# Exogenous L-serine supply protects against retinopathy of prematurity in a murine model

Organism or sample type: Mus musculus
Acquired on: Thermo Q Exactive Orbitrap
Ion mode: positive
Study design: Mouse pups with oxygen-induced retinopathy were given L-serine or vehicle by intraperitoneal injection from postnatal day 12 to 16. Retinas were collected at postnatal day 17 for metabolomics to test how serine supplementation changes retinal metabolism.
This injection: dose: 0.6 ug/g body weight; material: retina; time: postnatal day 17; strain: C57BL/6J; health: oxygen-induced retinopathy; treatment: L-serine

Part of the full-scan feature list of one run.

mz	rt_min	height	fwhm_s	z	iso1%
104.3647	13.24	4.2e4	10	-	-
187.1502	13.24	3.7e4	12	-	-
279.5742	13.24	3.3e4	11	-	-
905.8190	13.24	3.3e4	16	-	-
79.5335	13.24	2.8e4	18	-	-
100.6462	13.24	2.8e4	9	-	-
91.2056	13.24	2.6e4	8	-	-
92.6589	13.24	2.5e4	18	-	-
69.8671	13.24	2.4e4	8	-	-
78.3257	13.24	2.4e4	14	-	-
86.0743	13.26	2.3e5	7	-	-
204.0315	13.26	4.3e4	4	-	-
160.1700	13.26	3.7e4	17	-	-
479.0480	13.26	3.5e4	10	-	-
422.9769	13.26	3.4e4	22	-	-
462.1496	13.26	3.2e4	15	-	-
353.8369	13.26	2.9e4	19	-	-
105.0447	13.26	2.8e4	11	-	-
86.0753	13.28	1.7e5	12	-	-
183.0432	13.28	4.2e4	14	-	-
299.9688	13.28	4.0e4	11	-	-
574.7507	13.28	2.9e4	5	-	-
104.0910	13.31	2.1e5	10	-	-
241.9845	13.31	3.4e4	21	-	-
221.8959	13.31	2.8e4	5	-	-
321.9508	13.31	2.4e4	9	-	-
185.9894	13.31	2.2e4	16	-	-
87.0596	13.33	1.2e5	6	-	-
263.0861	13.33	5.0e4	9	-	-
245.0758	13.33	4.4e4	8	-	-
129.0656	13.33	2.9e4	42	-	-
645.1291	13.33	2.5e4	5	-	-
250.9867	13.33	2.4e4	19	-	-
105.9536	13.35	3.8e4	13	-	-
455.0178	13.35	2.5e4	5	-	-
88.0507	13.35	2.3e4	7	-	-
87.0301	13.37	1.0e5	7	-	-
86.0464	13.37	9.8e4	8	-	-
449.0755	13.37	9.2e4	9	1	13
298.0513	13.37	5.6e4	7	-	-
465.0495	13.37	4.0e4	7	-	-
431.1009	13.39	1.5e5	8	1	12
606.0828	13.39	7.7e4	9	1	22
158.0918	13.39	6.4e4	9	-	-
144.9497	13.39	2.8e4	12	-	-
444.0300	13.42	7.0e4	9	-	-
218.1126	13.42	2.6e4	8	-	-
145.0127	13.42	2.6e4	13	-	-
101.0600	13.44	6.1e4	11	-	-
120.0654	13.46	1.5e5	15	-	-
116.0635	13.46	3.3e4	34	-	-
132.0652	13.46	2.6e4	25	-	-
405.0080	13.48	4.1e4	8	-	-
132.1041	13.48	3.4e4	18	-	-
598.0653	13.48	3.0e4	5	-	-
145.0134	13.48	2.5e4	43	-	-
184.0254	13.50	1.4e5	5	-	-
176.9609	13.50	5.9e4	16	-	-
318.1759	13.50	4.6e4	16	-	-
257.0886	13.50	2.3e4	7	-	-
184.1155	13.52	1.9e5	7	-	-
246.0785	13.52	1.1e5	17	1	13
325.0914	13.52	8.0e4	13	-	-
385.0581	13.52	7.0e4	9	-	-
284.0315	13.52	6.5e4	7	-	-
363.9978	13.52	3.5e4	9	-	-
132.0491	13.52	3.4e4	28	-	-
144.9504	13.52	2.5e4	8	-	-
222.0284	13.55	1.5e5	13	-	-
103.9555	13.55	8.7e4	50	-	-
198.0877	13.55	4.6e4	24	-	-
84.6769	13.55	4.5e4	21	-	-
78.3566	13.55	3.3e4	17	-	-
389.1200	13.57	8.7e4	7	-	-
367.0120	13.57	3.9e4	17	-	-
190.0600	13.57	3.9e4	7	-	-
116.1070	13.57	3.4e4	28	-	-
69.8924	13.57	2.6e4	10	-	-
188.0366	13.60	6.7e4	65	-	-
451.1413	13.60	6.3e4	9	-	-
487.0719	13.60	4.4e4	8	-	-
432.2188	13.60	4.0e4	9	-	-
574.7612	13.60	3.4e4	13	-	-
125.0250	13.60	2.6e4	18	-	-
170.0643	13.60	2.4e4	13	-	-
263.0491	13.62	1.9e5	31	-	-
184.7649	13.62	7.8e4	18	-	-
162.0869	13.62	5.5e4	10	-	-
329.0039	13.62	4.1e4	24	-	-
489.7421	13.62	3.5e4	13	-	-
827.6603	13.62	3.2e4	12	-	-
115.5378	13.62	3.1e4	26	-	-
629.0347	13.62	2.7e4	6	-	-
353.8306	13.62	2.5e4	9	-	-
87.2680	13.62	2.4e4	9	-	-
185.1210	13.65	9.1e4	21	-	-
905.8225	13.65	3.5e4	18	-	-
100.6453	13.65	2.8e4	22	-	-
128.1068	13.65	2.3e4	41	-	-
88.3992	13.65	2.3e4	20	-	-
88.4591	13.65	2.2e4	37	-	-
796.2224	13.67	1.9e5	10	1	29
372.1224	13.67	1.6e5	17	1	13
484.1154	13.67	1.4e5	7	-	-
140.0103	13.67	1.3e5	17	-	-
635.1395	13.67	1.2e5	12	1	22
166.0259	13.67	8.8e4	16	-	-
183.3875	13.67	8.5e4	10	2	39
183.3840	13.67	8.0e4	18	-	-
184.7605	13.67	7.2e4	14	-	-
275.5663	13.67	6.3e4	6	-	-
84.6768	13.67	6.0e4	12	-	-
462.1537	13.67	5.3e4	18	-	-
298.5690	13.67	5.1e4	7	-	-
69.8927	13.67	5.0e4	13	-	-
115.5370	13.67	4.8e4	14	-	-
104.0519	13.67	4.6e4	14	-	-
100.6462	13.67	4.1e4	21	-	-
304.0965	13.67	4.0e4	10	-	-
629.0413	13.67	3.6e4	19	-	-
184.3745	13.67	3.5e4	17	-	-
353.8370	13.67	3.1e4	24	-	-
226.4545	13.67	3.1e4	20	-	-
69.8670	13.67	2.9e4	12	-	-
115.4823	13.67	2.8e4	24	-	-
78.3883	13.67	2.7e4	22	-	-
71.0733	13.67	2.6e4	17	-	-
67.1591	13.67	2.6e4	14	-	-
92.6588	13.67	2.5e4	18	-	-
91.6863	13.67	2.5e4	24	-	-
96.4485	13.67	2.4e4	12	-	-
165.1131	13.67	2.3e4	19	-	-
166.0623	13.70	8.8e4	19	-	-
185.0308	13.70	8.6e4	17	-	-
250.0369	13.70	7.6e4	10	-	-
355.0729	13.70	7.0e4	6	-	-
78.3576	13.70	5.9e4	7	-	-
183.3892	13.70	5.5e4	12	-	-
556.1359	13.70	5.3e4	7	-	-
133.9958	13.70	5.2e4	19	-	-
167.0698	13.70	4.2e4	17	-	-
157.2599	13.70	4.0e4	20	-	-
261.9741	13.70	3.9e4	8	-	-
88.4585	13.70	3.6e4	15	-	-
279.5735	13.70	3.4e4	22	-	-
78.3263	13.70	3.4e4	17	-	-
326.0555	13.70	3.3e4	11	-	-
90.4917	13.70	2.7e4	10	-	-
124.9745	13.70	2.4e4	17	-	-
78.7595	13.70	2.2e4	12	-	-
86.1591	13.70	2.2e4	22	-	-
185.0294	13.72	6.3e4	25	-	-
105.9536	13.72	4.1e4	102	-	-
78.3578	13.72	4.0e4	22	-	-
78.3588	13.72	3.6e4	20	-	-
157.2611	13.72	2.5e4	14	-	-
89.7860	13.72	2.5e4	21	-	-
133.9969	13.74	3.2e4	22	-	-
176.9608	13.74	3.0e4	5	-	-
80.9736	13.74	2.6e4	21	-	-
684.0346	13.74	2.3e4	9	-	-
184.2013	13.74	2.2e4	21	-	-
198.0967	13.76	5.3e4	7	-	-
88.4578	13.76	4.3e4	19	-	-
95.0607	13.76	4.1e4	10	-	-
261.9726	13.76	3.1e4	37	-	-
69.8674	13.76	2.4e4	19	-	-
184.2087	13.78	8.7e4	5	-	-
202.9762	13.78	6.8e4	33	-	-
304.1603	13.78	5.9e4	8	-	-
183.9354	13.78	5.9e4	17	-	-
181.1083	13.78	5.3e4	9	-	-
260.0432	13.78	4.8e4	9	-	-
84.6777	13.78	4.3e4	9	-	-
428.1086	13.78	4.0e4	13	-	-
69.8931	13.78	3.1e4	20	-	-
122.0712	13.78	3.0e4	10	-	-
445.0337	13.78	3.0e4	13	-	-
195.1224	13.78	2.9e4	9	-	-
827.6914	13.78	2.6e4	5	-	-
353.8326	13.78	2.5e4	14	-	-
84.6404	13.78	2.2e4	7	-	-
203.0520	13.81	1.6e5	12	-	-
210.0865	13.81	1.4e5	11	-	-
134.0808	13.81	8.9e4	13	-	-
410.1787	13.81	6.7e4	11	-	-
93.0450	13.81	3.6e4	14	-	-
184.1235	13.81	3.3e4	15	-	-
228.1102	13.81	3.2e4	9	-	-
98.0603	13.81	2.9e4	9	-	-
111.0747	13.81	2.6e4	15	-	-
187.1524	13.83	2.4e4	18	-	-
223.0738	13.88	2.4e5	10	1	8
444.0303	13.88	2.3e5	14	-	-
243.0731	13.88	1.1e5	16	-	-
389.1199	13.88	5.6e4	17	-	-
249.0948	13.88	3.6e4	9	-	-
207.0577	13.88	3.2e4	29	-	-
246.1552	13.88	3.0e4	28	-	-
183.3889	13.88	2.5e4	13	-	-
